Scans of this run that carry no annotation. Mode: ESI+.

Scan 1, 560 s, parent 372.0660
327.008:5%
283.262:7%
251.000:31%
199.781:3%
191.053:3%
176.989:5%
174.992:40%
123.081:3%
116.995:3%
98.985:100%

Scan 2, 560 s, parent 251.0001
233.155:3%
205.159:2%
205.103:3%
191.089:2%
177.074:2%
174.992:5%
159.117:2%
123.081:2%
121.102:2%
116.995:2%
109.102:3%
107.086:2%
98.985:100%
95.086:2%

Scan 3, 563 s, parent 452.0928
420.272:50%
308.162:100%
290.152:6%
276.972:6%
264.172:12%
191.108:4%
177.091:27%
152.083:76%
151.076:33%
137.060:5%

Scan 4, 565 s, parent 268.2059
268.206:100%
253.087:3%
251.165:1%
208.109:1%
208.089:11%
194.073:3%
168.058:2%
156.082:1%
147.044:1%

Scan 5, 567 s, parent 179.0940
179.094:36%
164.071:8%
161.132:2%
151.063:100%
150.055:9%
134.096:3%
134.060:85%
123.081:2%
121.102:3%
109.101:1%
107.074:7%
106.065:2%
95.086:2%
93.070:2%

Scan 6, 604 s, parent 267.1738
267.178:64%
249.128:7%
237.196:16%
225.127:100%
221.133:9%
207.117:74%
197.133:22%
192.093:11%
181.102:8%
155.086:59%
154.123:9%
121.102:7%
109.101:8%
95.086:7%

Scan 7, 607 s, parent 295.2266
295.226:89%
277.216:14%
259.206:9%
232.076:13%
219.174:9%
201.164:12%
158.964:9%
149.133:100%
121.102:13%
109.102:38%
107.086:14%
99.081:9%
95.086:16%
90.977:21%

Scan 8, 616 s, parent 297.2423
297.241:100%
279.232:90%
233.227:22%
233.060:25%
223.075:35%
167.085:24%
163.075:27%
149.133:36%
137.096:32%
135.081:28%
123.117:24%
109.102:83%
107.086:38%
95.086:33%

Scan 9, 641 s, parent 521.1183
494.401:5%
299.062:100%
281.051:12%
279.141:5%
227.022:22%
225.043:92%
223.064:78%
167.056:6%
149.046:5%
90.978:5%

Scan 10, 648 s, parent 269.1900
269.188:87%
228.233:2%
227.143:70%
226.136:7%
213.128:100%
211.111:1%
209.133:2%
185.133:2%
185.097:1%
171.081:57%
143.086:1%
109.102:1%
95.086:2%

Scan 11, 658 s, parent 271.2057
271.204:100%
253.195:1%
243.173:2%
229.158:3%
215.143:7%
187.112:30%
173.095:2%
163.111:2%
161.096:2%
159.116:2%
159.080:2%
145.101:2%
109.102:6%
95.086:2%

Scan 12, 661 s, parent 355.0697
355.070:66%
303.020:24%
299.164:7%
295.208:2%
285.010:69%
278.166:2%
268.979:21%
266.999:3%
243.102:3%
114.074:16%
109.102:3%
93.037:3%
91.058:100%
81.071:2%

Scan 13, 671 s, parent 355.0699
355.070:74%
339.040:1%
326.039:1%
308.027:1%
303.021:23%
286.989:2%
285.010:73%
268.979:23%
266.999:3%
114.074:16%
93.037:4%
91.058:100%
75.027:2%

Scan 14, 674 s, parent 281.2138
281.211:17%
266.191:2%
225.186:2%
225.091:1%
210.128:100%
123.117:3%
121.101:2%
109.102:4%
99.045:2%
97.102:3%
95.086:4%
85.029:4%
83.086:3%
81.070:3%

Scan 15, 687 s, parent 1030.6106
784.924:7%
703.401:14%
516.509:7%
512.495:6%
411.238:6%
293.174:38%
237.112:100%
219.103:7%
209.117:38%
191.108:10%
181.051:7%
148.071:5%
134.096:5%
133.952:5%

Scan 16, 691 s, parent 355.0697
355.070:76%
314.334:2%
303.053:2%
303.020:29%
286.986:2%
285.010:76%
268.978:21%
256.953:2%
223.163:2%
124.037:1%
114.074:20%
103.076:2%
93.037:4%
91.058:100%

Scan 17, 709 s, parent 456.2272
312.252:6%
282.278:7%
214.950:100%
186.835:7%
168.945:76%
138.934:61%
80.064:5%

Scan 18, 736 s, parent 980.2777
429.091:20%
415.037:11%
359.029:62%
355.070:34%
344.976:12%
299.061:100%
285.010:17%
281.052:10%
239.095:55%
225.043:41%
221.085:8%
167.055:40%
149.045:15%
91.058:53%

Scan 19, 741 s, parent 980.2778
429.088:24%
415.037:11%
359.029:64%
355.071:39%
344.977:17%
299.062:100%
285.010:24%
281.052:11%
239.095:59%
225.043:33%
221.084:12%
167.056:51%
149.045:14%
91.058:64%

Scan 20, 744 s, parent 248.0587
227.023:20%
225.043:100%
163.087:4%
123.052:3%

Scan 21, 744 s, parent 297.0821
283.031:100%
281.051:24%
266.999:25%
150.095:9%
91.058:18%

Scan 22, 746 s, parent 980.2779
429.090:23%
415.037:12%
359.028:52%
355.070:31%
344.977:12%
299.062:100%
285.010:16%
281.051:11%
239.095:48%
225.043:33%
221.084:15%
167.055:41%
149.045:9%
91.058:50%

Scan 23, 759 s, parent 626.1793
443.104:15%
371.101:15%
369.086:100%
355.070:46%
313.078:15%
299.061:65%
295.067:49%
285.010:34%
283.031:23%
268.978:16%
225.043:28%
223.064:34%
105.073:15%
91.058:43%

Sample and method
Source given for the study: environmental samples
Acquired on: Q Exactive
Method: acidic mobile phase
Setting: surface seawater, pier
Material: seawater dissolved organic matter
Project: 2D-DOM I
